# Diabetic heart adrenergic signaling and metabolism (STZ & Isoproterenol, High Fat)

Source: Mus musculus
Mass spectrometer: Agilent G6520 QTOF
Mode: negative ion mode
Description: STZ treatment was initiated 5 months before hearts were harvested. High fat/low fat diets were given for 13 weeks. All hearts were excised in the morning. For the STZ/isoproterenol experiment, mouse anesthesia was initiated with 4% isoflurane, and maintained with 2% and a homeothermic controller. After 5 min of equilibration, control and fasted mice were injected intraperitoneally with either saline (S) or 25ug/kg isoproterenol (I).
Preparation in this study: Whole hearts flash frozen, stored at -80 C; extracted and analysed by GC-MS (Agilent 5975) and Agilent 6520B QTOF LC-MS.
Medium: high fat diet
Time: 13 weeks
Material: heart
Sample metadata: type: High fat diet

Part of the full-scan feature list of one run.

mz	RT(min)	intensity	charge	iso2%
210.972	10.02	1.2e3	-	-
629.520	10.02	1.0e3	-	-
256.837	10.04	3.2e3	-	-
846.470	10.04	1.5e3	-	-
314.794	10.04	1.1e3	-	-
749.488	10.04	8.4e2	-	-
820.529	10.06	1.1e3	-	-
195.798	10.06	8.6e2	-	-
190.991	10.07	1.6e3	-	-
656.547	10.07	1.4e3	1	-
198.948	10.07	9.2e2	-	-
421.207	10.09	2.3e3	1	-
250.821	10.09	2.2e3	-	-
248.824	10.09	1.3e3	-	-
847.470	10.09	1.1e3	-	-
890.511	10.09	9.4e2	-	-
860.509	10.11	1.1e3	-	-
114.012	10.12	4.0e3	-	-
110.064	10.12	2.4e3	-	-
248.957	10.12	1.2e3	-	-
252.818	10.12	9.2e2	-	-
637.181	10.12	8.7e2	-	-
885.515	10.14	1.3e3	1	-
519.087	10.14	9.9e2	-	-
299.865	10.14	9.4e2	-	-
628.518	10.16	2.2e3	-	-
137.026	10.16	1.8e3	-	-
415.778	10.16	1.0e3	-	-
848.455	10.16	8.9e2	-	-
387.876	10.16	8.4e2	-	-
132.910	10.17	1.2e3	-	-
776.515	10.17	1.2e3	-	-
630.517	10.17	1.1e3	-	-
806.470	10.17	8.8e2	-	-
235.025	10.19	3.1e3	-	-
214.012	10.19	2.7e3	-	-
820.537	10.20	1.3e3	-	-
152.926	10.20	1.2e3	-	-
359.818	10.20	1.0e3	-	-
221.080	10.20	9.6e2	-	-
360.106	10.22	1.9e3	-	-
357.822	10.22	1.6e3	-	-
367.226	10.22	1.3e3	-	-
442.115	10.24	1.6e3	-	-
247.027	10.27	2.7e3	-	-
136.883	10.27	2.0e3	-	-
249.026	10.27	1.3e3	-	-
765.512	10.27	1.3e3	-	-
441.112	10.29	4.8e3	-	-
150.876	10.29	4.4e3	-	-
443.111	10.29	2.1e3	1	-
231.116	10.29	1.8e3	-	-
500.613	10.29	1.5e3	-	-
345.072	10.29	1.3e3	-	-
251.090	10.30	1.8e3	-	-
504.609	10.30	1.5e3	-	-
959.940	10.30	1.5e3	-	-
96.914	10.30	1.1e3	-	-
135.021	10.32	2.2e3	-	-
821.443	10.32	1.5e3	-	-
209.011	10.32	1.4e3	-	-
560.568	10.32	1.4e3	-	-
795.522	10.32	1.3e3	-	-
324.746	10.32	1.2e3	-	-
266.983	10.32	9.4e2	-	-
880.391	10.32	9.0e2	-	-
210.830	10.34	2.0e3	-	-
927.490	10.34	1.9e3	-	-
986.442	10.34	1.5e3	-	-
984.443	10.34	1.5e3	-	-
699.449	10.34	1.3e3	1	-
265.116	10.34	1.3e3	-	-
558.571	10.34	1.2e3	-	-
649.433	10.34	9.2e2	-	-
318.095	10.34	8.4e2	-	-
930.487	10.34	8.4e2	-	-
283.066	10.35	3.7e3	-	-
928.486	10.35	2.5e3	-	-
846.482	10.35	2.0e3	-	-
328.740	10.35	2.0e3	-	-
312.892	10.35	1.7e3	-	-
845.531	10.35	1.6e3	-	-
232.911	10.35	1.4e3	-	-
163.014	10.35	1.1e3	-	-
848.453	10.35	1.1e3	-	-
796.516	10.35	1.1e3	1	-
212.827	10.35	1.0e3	-	-
134.886	10.37	5.0e3	-	-
258.905	10.37	3.3e3	-	-
326.742	10.37	2.6e3	-	-
502.611	10.37	1.8e3	-	-
154.870	10.37	1.8e3	-	-
394.086	10.37	1.6e3	-	-
386.696	10.37	9.5e2	-	-
878.397	10.37	8.8e2	1	-
210.918	10.37	8.6e2	-	-
160.832	10.37	8.4e2	-	-
152.873	10.39	4.6e3	-	-
926.486	10.39	2.9e3	-	-
820.438	10.39	2.8e3	-	-
